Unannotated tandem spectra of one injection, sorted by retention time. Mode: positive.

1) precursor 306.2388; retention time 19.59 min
- large [above 25% of base peak]: 276.2303 / 289.2227
- small [below 25%]: 121.0742 / 135.0367 / 137.1386 / 149.0442 / 152.1220 / 156.2050 / 163.1735 / 192.1781 / 194.1833 / 205.1934 / 210.1782 / 219.2192 / 222.2065 / 236.1559 / 248.1326 / 250.2186 / 251.0139 / 252.2813 / 271.2968 / 288.2632

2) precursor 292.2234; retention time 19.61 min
- large [above 25% of base peak]: 292.2238
- small [below 25%]: 96.0676 / 109.1008 / 119.1300 / 123.1169 / 166.0884 / 170.1551 / 184.1678 / 223.0662 / 257.2269 / 261.2188 / 274.2159 / 275.1999 / 275.2369

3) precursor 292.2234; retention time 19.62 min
- large [above 25% of base peak]: 275.1737
- small [below 25%]: 95.1155 / 135.0549 / 149.0523 / 151.0961 / 164.0911 / 170.1939 / 180.1201 / 194.1954 / 196.1433 / 208.2462 / 212.2425 / 219.2229 / 220.0894 / 222.2678 / 235.1865 / 236.2109 / 243.2231 / 247.2887 / 257.2511 / 261.3156 / 274.2621

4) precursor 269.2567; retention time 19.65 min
- large [above 25% of base peak]: 235.1647 / 252.1583 / 253.2280
- small [below 25%]: 111.1137 / 126.1481 / 128.9667 / 135.1179 / 137.1395 / 163.1020 / 166.1053 / 178.1787 / 183.2235 / 195.1451 / 199.9236 / 207.1150 / 210.1357 / 217.1697 / 224.1384 / 225.0856 / 228.2242 / 234.2966 / 260.7106

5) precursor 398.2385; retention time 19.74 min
- large [above 25% of base peak]: 325.2753 / 326.3095 / 356.2823 / 379.3726 / 380.3916
- small [below 25%]: 149.0549 / 279.3342 / 296.2648 / 307.3790 / 308.3518 / 310.3611 / 334.3058 / 335.3734 / 337.3377 / 338.3475 / 340.3878 / 343.3633 / 344.2973 / 355.3296 / 361.4101 / 362.3887 / 381.4118

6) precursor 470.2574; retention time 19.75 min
- large [above 25% of base peak]: 184.2341 / 217.0174 / 271.0145 / 288.0900 / 294.7363 / 316.1729 / 398.1796 / 453.2915
- small [below 25%]: 115.1080 / 197.8348 / 203.9415 / 211.9734 / 236.2004 / 257.0157 / 317.8985

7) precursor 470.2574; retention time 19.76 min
- large [above 25% of base peak]: 217.0169
- small [below 25%]: 276.2127 / 277.1483 / 329.3852 / 331.2589 / 338.3344 / 343.8600 / 381.3344 / 395.3177 / 409.1397 / 410.4007 / 412.4008 / 413.3558 / 414.3710 / 417.3635 / 423.3568 / 434.3432 / 435.4055 / 451.4737 / 452.4848 / 453.4735 / 461.1922

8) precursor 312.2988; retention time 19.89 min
- large [above 25% of base peak]: 284.3382 / 294.3004
- small [below 25%]: 109.1283 / 110.0610 / 127.1445 / 135.9983 / 151.1799 / 152.1337 / 165.1864 / 166.1833 / 186.1259 / 192.2011 / 209.1042 / 210.2356 / 214.1711 / 234.2603 / 253.2672 / 266.3177 / 270.2791 / 276.3118 / 277.3348 / 295.3485

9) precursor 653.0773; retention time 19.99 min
- large [above 25% of base peak]: 184.0732 / 219.1742 / 220.1777 / 328.1629
- small [below 25%]: 143.0835 / 163.8081 / 221.1805 / 274.1064 / 329.1682 / 369.1860 / 448.5500 / 491.3312 / 524.2961 / 592.4677 / 596.2688 / 597.2488

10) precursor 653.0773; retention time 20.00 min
- large [above 25% of base peak]: 526.4303
- small [below 25%]: 184.0274 / 219.1966 / 220.2139 / 277.2974 / 294.3161 / 295.3566 / 328.2844 / 399.7972 / 520.4495 / 521.4517 / 565.6044 / 579.7059 / 592.4858 / 593.4681 / 595.5513 / 596.3762 / 597.3394 / 617.5828 / 634.4903 / 635.5343 / 636.6979

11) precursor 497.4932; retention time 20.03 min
- large [above 25% of base peak]: 104.1068 / 184.0732 / 242.9443 / 243.9413 / 364.0188 / 409.3289
- small [below 25%]: 105.1097 / 160.0600 / 181.0826 / 185.0764 / 203.1385 / 204.1445 / 255.1203 / 336.0204 / 351.2841 / 365.0199 / 423.3386 / 437.2489 / 437.3590 / 441.2180 / 461.2135 / 479.3299

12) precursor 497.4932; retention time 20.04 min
- large [above 25% of base peak]: 242.2360 / 243.2368 / 244.2325 / 254.2419 / 255.2570 / 256.2526 / 479.3885
- small [below 25%]: 184.0743 / 238.2857 / 323.3798 / 365.2865 / 369.7477 / 381.4303 / 409.4445 / 423.4688 / 425.3574 / 437.4245 / 439.5176 / 441.2974 / 459.3831 / 461.5358 / 480.4822

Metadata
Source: Homo sapiens
Acquired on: LTQ Orbitrap Velos
Method: lipidomics, positive mode
Time: 18 hours
Treatment: MERS-CoV expressing RFP infection
Material: Calu-3 2B4 cells
Dataset: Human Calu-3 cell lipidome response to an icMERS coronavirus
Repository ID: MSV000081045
